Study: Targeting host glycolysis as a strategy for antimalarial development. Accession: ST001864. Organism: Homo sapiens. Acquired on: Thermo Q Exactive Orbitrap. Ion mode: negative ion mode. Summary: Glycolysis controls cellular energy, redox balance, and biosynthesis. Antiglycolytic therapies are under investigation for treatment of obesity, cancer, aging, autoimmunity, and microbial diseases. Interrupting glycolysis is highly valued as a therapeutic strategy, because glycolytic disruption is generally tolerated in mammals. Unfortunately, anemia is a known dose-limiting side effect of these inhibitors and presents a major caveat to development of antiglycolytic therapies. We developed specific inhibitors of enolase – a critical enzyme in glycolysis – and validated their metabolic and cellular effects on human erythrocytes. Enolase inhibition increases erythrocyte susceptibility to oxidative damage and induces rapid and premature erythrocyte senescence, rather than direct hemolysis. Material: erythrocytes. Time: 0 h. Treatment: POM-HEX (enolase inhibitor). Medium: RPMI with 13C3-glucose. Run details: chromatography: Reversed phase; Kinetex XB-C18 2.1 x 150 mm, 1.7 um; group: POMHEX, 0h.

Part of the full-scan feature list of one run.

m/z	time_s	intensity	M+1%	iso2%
131.045	69	6.7e5	-	-
104.034	69	4.2e5	-	-
347.040	69	1.2e5	-	-
158.081	69	6.6e4	-	-
102.955	69	3.4e6	-	-
104.952	69	1.1e6	-	-
112.894	69	6.8e5	-	-
203.020	69	4.8e5	-	-
146.982	69	4.8e5	-	-
266.835	69	1.6e5	-	-
205.017	69	1.4e5	-	-
218.042	70	8.7e6	4	34
215.032	70	8.0e6	7	32
116.971	70	5.1e6	2	31
118.929	70	1.5e6	-	-
112.984	70	1.2e6	-	-
128.958	70	5.6e5	-	-
120.926	70	4.6e5	-	-
124.006	70	4.6e5	-	-
272.098	70	3.7e5	-	-
213.016	70	3.3e5	-	-
269.088	70	2.8e5	-	-
298.911	70	2.6e5	-	-
157.011	70	2.5e5	-	-
282.937	70	2.1e5	-	-
200.932	70	2.1e5	-	-
288.882	70	2.1e5	-	-
290.879	70	2.0e5	-	-
218.994	70	1.9e5	-	-
380.914	70	1.9e5	-	-
396.888	70	1.9e5	-	-
274.866	70	1.8e5	-	-
370.885	70	1.7e5	-	-
213.049	70	1.7e5	-	-
384.957	70	1.6e5	-	-
304.856	70	1.5e5	-	-
372.843	70	1.4e5	-	-
184.959	70	1.4e5	-	-
368.983	70	1.3e5	-	-
314.885	70	1.3e5	-	-
300.908	70	1.3e5	-	-
306.853	70	1.2e5	-	-
362.814	70	1.1e5	-	-
216.907	70	1.1e5	-	-
364.940	70	1.1e5	-	-
284.934	70	1.0e5	-	-
292.966	70	1.0e5	-	-
194.988	70	9.7e4	-	-
210.962	70	8.6e4	-	-
206.878	70	7.6e4	-	-
172.985	70	7.3e4	-	-
382.872	70	7.1e4	-	-
444.912	70	7.1e4	-	-
182.065	71	8.3e6	3	-
89.023	71	7.9e6	5	-
179.055	71	7.5e6	6	1
61.987	71	4.2e6	-	-
132.945	71	2.7e6	-	-
311.024	71	2.6e6	8	42
306.076	71	2.3e6	8	-
295.050	71	1.5e6	8	39
235.075	71	1.5e6	-	-
92.033	71	1.4e6	-	-
321.053	71	1.3e6	11	9
228.071	71	1.2e6	-	-
119.033	71	1.2e6	-	-
120.037	71	1.0e6	-	-
225.061	71	9.7e5	9	26
305.079	71	9.1e5	-	-
87.007	71	8.7e5	-	-
134.942	71	8.3e5	-	-
180.050	71	5.4e5	-	-
216.027	71	4.3e5	-	-
417.155	71	3.9e5	-	-
344.032	71	3.7e5	-	-
127.050	71	3.5e5	-	-
171.026	71	3.5e5	-	-
328.058	71	2.9e5	-	-
90.017	71	2.8e5	-	-
362.130	71	2.8e5	-	-
393.027	71	2.7e5	-	-
74.023	71	2.6e5	-	-
321.080	71	2.1e5	-	-
125.034	71	2.1e5	-	-
162.039	71	1.9e5	-	-
506.977	71	1.9e5	-	-
129.018	71	1.8e5	-	-
230.923	71	1.8e5	-	-
365.139	71	1.8e5	-	-
134.044	71	1.8e5	-	-
130.050	71	1.6e5	-	-
118.049	71	1.5e5	-	-
388.984	71	1.4e5	-	-
475.030	71	1.4e5	-	-
136.050	71	1.4e5	-	-
134.035	71	1.1e5	-	-
370.979	71	1.0e5	-	-
377.053	71	1.0e5	-	-
395.024	71	1.0e5	-	-
187.001	71	9.8e4	-	-
387.082	71	9.3e4	-	-
328.135	71	9.0e4	-	-
156.026	71	8.9e4	-	-
323.038	71	8.9e4	-	-
476.988	71	8.4e4	-	-
229.023	71	7.9e4	-	-
494.865	71	7.9e4	-	-
315.019	71	7.8e4	-	-
325.125	71	7.6e4	-	-
174.087	71	7.4e4	-	-
468.957	71	7.3e4	-	-
482.933	71	7.2e4	-	-
412.862	71	6.4e4	-	-
144.028	71	6.2e4	-	-
237.091	71	6.6e7	9	4
335.068	71	5.1e6	10	9
319.094	71	3.8e6	11	4
71.012	71	1.7e6	9	-
242.087	71	1.5e6	5	-
88.039	71	1.4e6	-	-
239.077	71	1.4e6	9	-
164.054	71	1.3e6	-	-
161.044	71	1.2e6	7	-
113.023	71	1.0e6	-	-
116.033	71	9.7e5	-	-
130.061	71	8.5e5	-	-
417.071	71	8.2e5	-	-
79.956	71	7.0e5	-	-
74.022	71	7.0e5	-	-
102.026	71	6.5e5	9	-
143.034	71	5.8e5	-	-
515.048	71	5.0e5	-	-
433.045	71	4.7e5	-	-
513.146	71	4.6e5	-	-
420.165	71	4.4e5	-	-
238.089	71	3.9e5	-	-
212.064	71	3.4e5	-	-
337.054	71	3.1e5	-	-
340.064	71	3.1e5	-	-
131.034	71	3.0e5	-	-
122.044	71	2.9e5	-	-
401.097	71	2.8e5	-	-
497.172	71	2.8e5	-	-
61.019	71	2.7e5	-	-
531.022	71	2.5e5	-	-
403.056	71	2.5e5	-	-
404.958	71	2.4e5	-	-
491.004	71	2.3e5	-	-
324.090	71	2.0e5	-	-
613.025	71	1.9e5	-	-
409.001	71	1.9e5	-	-
501.033	71	1.9e5	-	-
79.955	71	1.8e5	-	-
228.039	71	1.8e5	-	-
597.051	71	1.6e5	-	-
85.028	71	1.5e5	-	-
419.030	71	1.4e5	-	-
485.058	71	1.3e5	-	-
203.994	71	1.3e5	-	-
188.020	71	1.2e5	-	-
588.981	71	1.2e5	-	-
243.039	71	1.2e5	-	-
115.030	71	1.1e5	-	-
493.001	71	1.1e5	-	-
151.051	71	1.1e5	-	-
141.010	71	1.0e5	-	-
256.966	71	1.0e5	-	-
99.007	71	8.6e4	-	-
436.906	71	8.5e4	-	-
486.961	71	7.5e4	-	-
83.012	71	5.8e4	-	-
127.995	71	4.8e4	-	-
78.984	72	1.1e7	-	-
63.961	72	4.9e6	-	-
101.023	72	1.1e6	-	-
114.055	72	1.0e6	-	-
160.988	72	6.0e5	-	-
220.082	72	1.8e5	-	-
346.056	72	1.5e5	-	-
116.070	73	2.0e6	-	-
138.055	73	1.0e6	-	-
180.066	73	8.1e5	19	-
198.074	73	6.9e5	-	-
135.030	73	5.5e5	-	-
125.016	73	3.3e5	-	-
214.048	73	3.2e5	-	-
313.161	73	3.2e5	-	-
256.059	73	3.0e5	-	-
132.011	73	2.1e5	-	-
454.238	73	1.4e5	-	-
200.032	73	5.9e4	-	-
130.086	73	9.3e6	6	-
60.016	73	5.4e6	-	-
374.245	73	2.5e6	23	-
434.266	73	1.6e6	27	3
212.090	73	1.1e6	-	-
420.250	73	6.8e5	22	-
148.042	73	5.3e5	-	-
228.064	73	5.3e5	-	-
188.045	73	5.0e5	-	-
353.049	73	4.8e5	21	-
410.222	73	4.1e5	-	-
204.019	73	3.2e5	-	-
207.105	73	2.2e5	-	-
134.046	73	1.7e5	-	-
612.344	73	1.4e5	-	-
178.050	73	1.3e5	-	-
275.054	73	1.1e5	-	-
211.127	73	1.1e5	-	-
412.218	73	1.0e5	-	-
150.055	73	7.8e4	-	-
274.905	73	7.8e4	-	-
166.050	73	6.3e4	-	-
374.841	73	6.1e4	-	-
566.839	73	6.1e4	-	-
235.995	73	6.0e4	-	-
182.834	73	4.9e4	-	-
210.060	73	4.6e4	-	-
373.024	73	3.7e4	-	-
221.121	74	2.3e6	9	-
296.952	74	3.0e5	-	-
299.099	74	2.0e5	-	-
386.859	74	1.6e5	-	-
168.066	74	1.6e5	-	-
426.877	74	1.4e5	-	-
378.955	74	1.4e5	-	-
388.856	74	1.3e5	-	-
298.950	74	1.2e5	-	-
144.044	74	1.0e5	-	-
372.882	74	1.0e5	-	-
468.862	74	8.8e4	-	-
285.083	74	8.4e4	-	-
136.940	74	8.4e4	-	-
222.120	74	7.9e4	-	-
348.838	74	5.5e4	-	-
266.963	74	5.5e4	-	-
358.866	74	5.4e4	-	-
290.840	74	4.9e4	-	-
390.240	74	4.6e4	-	-
246.074	74	4.6e4	-	-
496.862	74	4.4e4	-	-
356.908	74	4.1e4	-	-
127.000	75	6.0e6	3	-
142.974	75	3.2e6	4	8
61.016	75	1.4e6	4	-
113.023	75	4.8e5	-	-
312.926	75	4.3e5	-	-
209.004	75	3.6e5	-	-
224.978	75	3.6e5	-	-
306.981	75	3.2e5	-	-
322.955	75	3.0e5	-	-
164.071	75	2.9e5	-	-
420.932	75	1.9e5	-	-
314.924	75	1.8e5	-	-
240.952	75	1.7e5	-	-
291.007	75	1.7e5	-	-
136.039	75	1.5e5	-	-
330.898	75	1.3e5	-	-
216.946	75	1.1e5	-	-
154.927	75	9.3e4	-	-
170.901	75	9.0e4	-	-
590.883	75	8.4e4	-	-
486.833	75	7.2e4	-	-
189.040	75	6.6e4	-	-
576.868	75	6.5e4	-	-
560.894	75	5.9e4	-	-
354.911	75	5.7e4	-	-
207.050	75	5.5e4	-	-
452.889	75	5.2e4	-	-
422.930	75	5.2e4	-	-
524.854	75	5.1e4	-	-
164.956	75	4.7e4	-	-
568.836	75	4.7e4	-	-
480.888	75	4.4e4	-	-
141.016	75	2.5e7	4	1
156.990	75	1.5e7	4	7
238.994	75	1.2e6	-	-
223.019	75	1.0e6	7	-
320.997	75	8.3e5	11	7
131.081	75	5.5e5	-	-
305.023	75	3.8e5	12	-
78.957	75	3.6e5	-	-
173.103	75	3.4e5	-	-
410.903	75	3.1e5	-	-
394.929	75	2.9e5	-	-
214.949	75	2.8e5	-	-
403.000	75	2.8e5	-	-
145.097	75	2.5e5	-	-
328.900	75	2.4e5	-	-
178.972	75	2.4e5	-	-
338.929	75	1.9e5	-	-
198.975	75	1.7e5	-	-
194.946	75	1.7e5	-	-
492.906	75	1.7e5	-	-
338.969	75	1.5e5	-	-
354.943	75	1.2e5	-	-
396.926	75	1.2e5	-	-
213.085	75	1.2e5	-	-
280.978	75	1.2e5	-	-
337.974	75	1.0e5	-	-
240.992	75	8.9e4	-	-
387.026	75	8.8e4	-	-
510.877	75	7.9e4	-	-
484.836	75	7.3e4	-	-
606.857	75	6.5e4	-	-
518.949	75	6.3e4	-	-
592.881	75	6.1e4	-	-
473.307	75	6.0e4	-	-
380.953	75	5.4e4	-	-
120.055	75	4.8e4	-	-
478.930	75	4.6e4	-	-
550.866	75	4.5e4	-	-
558.936	75	4.3e4	-	-
394.234	75	3.9e4	-	-
254.968	76	5.2e5	9	-
412.901	76	1.6e5	-	-
508.880	76	1.4e5	-	-
476.932	76	1.0e5	-	-
428.874	76	9.6e4	-	-
314.906	76	9.0e4	-	-
518.909	76	8.3e4	-	-
485.003	76	6.7e4	-	-
574.910	76	6.5e4	-	-
438.041	76	4.5e4	-	-
576.907	76	4.3e4	-	-
352.920	76	3.9e4	-	-
150.066	76	3.6e4	-	-
368.893	77	4.6e4	-	-
243.075	77	4.1e4	-	-
259.073	78	6.7e4	-	-
67.029	78	3.0e4	-	-
106.040	79	2.4e5	-	-
97.039	79	2.2e5	-	-
82.028	79	1.9e5	-	-
178.977	79	9.8e4	-	-
224.076	79	8.4e4	-	-
91.029	79	6.0e4	-	-
121.039	79	5.8e4	-	-
136.050	79	5.6e4	-	-
93.008	79	4.9e4	-	-
450.897	79	4.1e4	-	-
152.935	79	3.5e4	-	-
203.082	79	2.7e4	-	-
275.047	79	5.5e4	-	-
148.050	79	4.5e4	-	-
152.917	79	4.3e4	-	-
162.964	79	4.0e4	-	-
119.024	79	3.7e4	-	-
202.029	81	6.0e4	-	-
262.059	81	4.8e4	-	-
412.883	81	4.4e4	-	-
366.990	81	4.2e4	-	-
259.049	81	3.6e4	-	-
396.909	81	3.4e4	-	-
336.971	82	9.9e5	-	-
352.945	82	5.8e5	11	-
434.948	82	5.7e5	13	22
418.974	82	5.6e5	11	16
99.005	82	3.0e5	-	-
516.951	82	2.6e5	-	-
450.922	82	2.5e5	-	-
160.988	82	2.1e5	-	-
532.925	82	2.0e5	-	-
500.977	82	1.8e5	-	-
381.006	82	1.7e5	23	23
176.962	82	1.7e5	-	-
294.960	82	1.7e5	-	-
392.937	82	1.6e5	-	-
376.963	82	1.6e5	-	-
478.982	82	1.4e5	24	32
278.986	82	1.3e5	-	-
614.928	82	1.2e5	-	-
196.982	82	1.1e5	-	-
502.935	82	1.0e5	-	-
598.954	82	1.0e5	-	-
474.940	82	9.7e4	-	-
490.915	82	8.2e4	-	-
463.009	82	8.1e4	-	-
365.031	82	8.1e4	-	-
630.902	82	7.9e4	-	-
229.059	82	7.6e4	-	-
239.997	82	7.5e4	-	-
156.984	82	7.0e4	-	-
452.920	82	6.6e4	-	-
548.899	82	6.4e4	-	-
162.946	82	6.3e4	-	-
458.967	82	6.1e4	-	-
360.989	82	5.2e4	-	-
582.980	82	5.0e4	-	-
518.949	82	4.8e4	-	-
227.101	82	4.7e4	-	-
362.948	82	4.7e4	-	-
263.012	82	4.3e4	-	-
464.967	82	4.2e4	-	-
556.886	82	4.0e4	-	-
448.993	82	3.8e4	-	-
356.943	82	3.6e4	-	-
271.081	82	3.6e4	-	-
460.925	82	2.9e4	-	-
132.085	82	2.8e4	-	-
